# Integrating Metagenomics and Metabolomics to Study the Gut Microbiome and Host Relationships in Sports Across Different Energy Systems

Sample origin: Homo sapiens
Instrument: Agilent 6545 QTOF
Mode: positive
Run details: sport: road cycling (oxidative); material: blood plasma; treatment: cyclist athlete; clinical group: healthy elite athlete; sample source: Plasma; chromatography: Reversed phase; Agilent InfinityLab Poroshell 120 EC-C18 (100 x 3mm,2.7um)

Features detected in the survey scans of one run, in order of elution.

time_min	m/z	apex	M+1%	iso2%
7.67	160.061	1.8e3	-	-
7.67	1047.503	1.6e3	-	-
7.67	76.943	1.3e3	-	-
7.69	210.186	1.7e3	-	-
7.69	1096.532	1.4e3	-	-
7.69	1047.619	1.2e3	131	-
7.71	1096.666	1.9e3	-	-
7.71	116.973	1.4e3	-	-
7.71	1080.064	1.4e3	-	-
7.72	121.072	1.3e3	-	-
7.74	1096.405	1.2e3	-	-
7.76	464.284	2.5e3	-	-
7.76	427.159	1.4e3	-	-
7.79	165.091	2.6e3	-	-
7.79	269.174	1.5e3	-	-
7.81	585.271	5.1e3	-	-
7.81	149.023	4.5e3	-	-
7.81	360.274	4.0e3	-	-
7.81	586.275	3.9e3	-	-
7.81	177.128	3.5e3	-	-
7.82	72.946	2.0e3	-	-
7.82	340.249	1.3e3	-	-
7.84	737.628	1.2e3	-	-
7.86	257.175	7.9e3	-	-
7.86	144.103	1.8e3	-	-
7.87	275.201	4.1e3	-	-
7.87	198.186	4.0e3	-	-
7.87	233.191	3.9e3	-	-
7.87	249.222	3.2e3	-	-
7.89	85.945	2.2e3	-	-
7.94	347.222	4.2e3	19	-
7.95	67.998	1.6e3	-	-
7.97	281.051	3.7e3	-	-
7.97	512.335	2.8e3	-	-
7.97	276.044	1.3e3	-	-
7.99	107.049	6.6e3	-	-
7.99	334.123	4.8e3	-	-
7.99	384.275	4.7e3	19	-
7.99	318.079	3.4e3	-	-
7.99	207.175	2.3e3	-	-
7.99	295.063	2.0e3	-	-
7.99	147.081	1.8e3	-	-
7.99	487.228	1.8e3	-	-
7.99	163.112	1.5e3	-	-
7.99	108.053	1.4e3	-	-
7.99	207.101	1.3e3	-	-
7.99	306.129	1.2e3	-	-
8.00	205.123	2.3e3	-	-
8.02	331.191	2.6e3	-	-
8.02	177.127	1.7e3	-	-
8.02	98.951	1.3e3	-	-
8.04	223.133	6.7e3	-	-
8.04	106.992	1.7e3	-	-
8.04	193.159	1.4e3	-	-
8.05	175.148	1.6e3	-	-
8.07	250.178	3.9e3	23	-
8.07	211.169	1.7e3	25	-
8.07	123.117	1.3e3	-	-
8.09	95.086	2.4e3	-	-
8.12	109.101	2.9e3	-	-
8.12	228.196	1.6e3	-	-
8.17	279.094	6.5e3	21	-
8.17	195.101	2.0e3	-	-
8.19	225.043	4.9e3	21	15
8.19	223.064	2.9e3	-	-
8.22	340.249	5.3e3	-	-
8.23	77.039	4.8e3	-	-
8.23	281.052	1.4e3	-	-
8.25	330.264	5.1e3	-	-
8.27	225.197	2.3e3	-	-
8.32	289.216	4.0e3	-	-
8.32	251.183	1.7e3	-	-
8.32	225.149	1.5e3	-	-
8.33	416.317	1.9e3	34	-
8.35	599.250	1.5e3	-	-
8.42	118.942	1.5e3	-	-
8.43	249.222	3.5e3	-	-
8.43	386.291	1.2e3	33	-
8.43	250.225	1.2e3	-	-
8.45	305.047	3.5e3	-	-
8.45	233.118	2.7e3	-	-
8.45	273.110	2.0e3	-	-
8.45	149.060	1.8e3	-	-
8.45	321.092	1.4e3	-	-
8.47	145.101	1.2e3	-	-
8.48	285.290	2.0e3	-	-
8.48	988.062	1.2e3	-	-
8.50	387.254	4.5e3	23	-
8.50	366.265	3.2e3	-	-
8.50	987.958	1.3e3	-	-
8.52	981.616	2.8e3	115	-
8.52	883.653	1.8e3	-	-
8.53	365.278	3.3e3	-	-
8.53	1079.427	3.0e3	-	-
8.53	981.393	2.5e3	198	-
8.53	1079.177	2.3e3	-	-
8.53	959.384	1.5e3	87	-
8.55	981.505	2.8e3	122	-
8.55	1079.302	2.3e3	-	-
8.55	992.051	2.1e3	-	-
8.56	887.654	5.4e3	-	-
8.56	301.285	4.9e3	-	-
8.56	986.116	2.8e3	102	-
8.56	888.051	2.3e3	-	-
8.58	887.855	3.3e3	-	-
8.58	986.000	2.8e3	-	-
8.58	1079.678	1.7e3	93	-
8.58	874.846	1.2e3	-	-
8.60	1093.683	8.3e3	-	-
8.60	1093.807	7.2e3	-	-
8.60	887.756	3.2e3	-	-
8.60	1093.243	2.8e3	-	-
8.60	887.452	2.8e3	94	-
8.60	1093.487	2.6e3	-	-
8.60	971.995	1.8e3	117	-
8.60	984.170	1.5e3	-	-
8.60	887.146	1.4e3	81	-
8.60	988.392	1.4e3	-	-
8.60	978.167	1.3e3	-	-
8.60	1094.003	1.3e3	-	-
8.60	984.060	1.3e3	-	-
8.61	386.290	5.8e3	-	-
8.61	887.553	5.5e3	-	-
8.61	1092.802	4.5e3	-	-
8.61	971.721	4.4e3	125	-
8.61	702.342	4.1e3	31	-
8.61	982.276	3.1e3	-	-
8.61	982.058	2.9e3	105	-
8.61	1014.270	2.7e3	-	-
8.61	874.747	2.2e3	-	-
8.61	972.114	1.9e3	-	-
8.61	1083.806	1.9e3	-	-
8.61	977.945	1.9e3	-	-
8.61	1080.425	1.8e3	87	-
8.61	971.887	1.8e3	142	-
8.61	1080.800	1.8e3	-	-
8.61	874.647	1.7e3	-	-
8.61	992.155	1.7e3	-	-
8.61	977.721	1.6e3	105	-
8.61	991.937	1.4e3	-	-
8.61	992.386	1.4e3	-	-
8.61	1063.550	1.4e3	-	-
8.61	1096.177	1.3e3	68	-
8.61	1071.546	1.3e3	-	-
8.61	1049.907	1.2e3	165	-
8.61	147.077	1.2e3	-	-
8.61	1099.425	1.2e3	-	-
8.63	881.654	7.1e3	-	-
8.63	985.719	6.5e3	-	-
8.63	882.354	5.4e3	-	-
8.63	416.214	5.2e3	22	-
8.63	971.608	4.9e3	107	-
8.63	985.605	4.5e3	-	-
8.63	882.456	4.5e3	-	-
8.63	982.167	2.8e3	116	-
8.63	882.556	2.7e3	-	-
8.63	1084.056	2.7e3	-	-
8.63	971.493	2.6e3	258	-
8.63	982.611	2.3e3	-	-
8.63	1083.680	2.2e3	-	-
8.63	1000.285	2.2e3	175	-
8.63	882.208	2.1e3	-	-
8.63	801.871	1.9e3	-	-
8.63	1080.553	1.8e3	70	-
8.63	983.834	1.8e3	-	-
8.63	248.124	1.7e3	-	-
8.63	977.828	1.7e3	-	-
8.63	887.250	1.7e3	-	-
8.63	815.425	1.7e3	-	-
8.63	1053.830	1.7e3	-	-
8.63	1014.141	1.7e3	-	-
8.63	983.941	1.6e3	-	-
8.63	884.349	1.5e3	-	-
8.63	1021.400	1.3e3	97	-
8.63	1090.929	1.3e3	-	-
8.63	944.465	1.2e3	-	-
8.65	290.269	5.4e3	-	-
8.65	471.270	3.6e3	-	-
8.65	1000.617	3.5e3	-	-
8.65	1089.420	3.3e3	-	-
8.65	979.279	3.2e3	-	-
8.65	1050.286	3.0e3	-	-
8.65	881.553	2.5e3	-	-
8.65	1050.162	2.5e3	-	-
8.65	887.351	2.4e3	-	-
8.65	1083.931	2.4e3	-	-
8.65	965.992	2.4e3	-	-
8.65	1000.841	2.2e3	-	-
8.65	1014.397	2.1e3	-	-
8.65	984.384	2.0e3	82	-
8.65	1092.544	2.0e3	-	-
8.65	984.006	1.8e3	110	-
8.65	965.047	1.7e3	-	-
8.65	1066.120	1.7e3	-	-
8.65	1065.977	1.6e3	-	-
8.65	968.271	1.6e3	-	-
8.65	968.162	1.5e3	-	-
8.65	988.498	1.5e3	-	-
8.65	1088.555	1.3e3	-	-
8.65	971.371	1.3e3	-	-
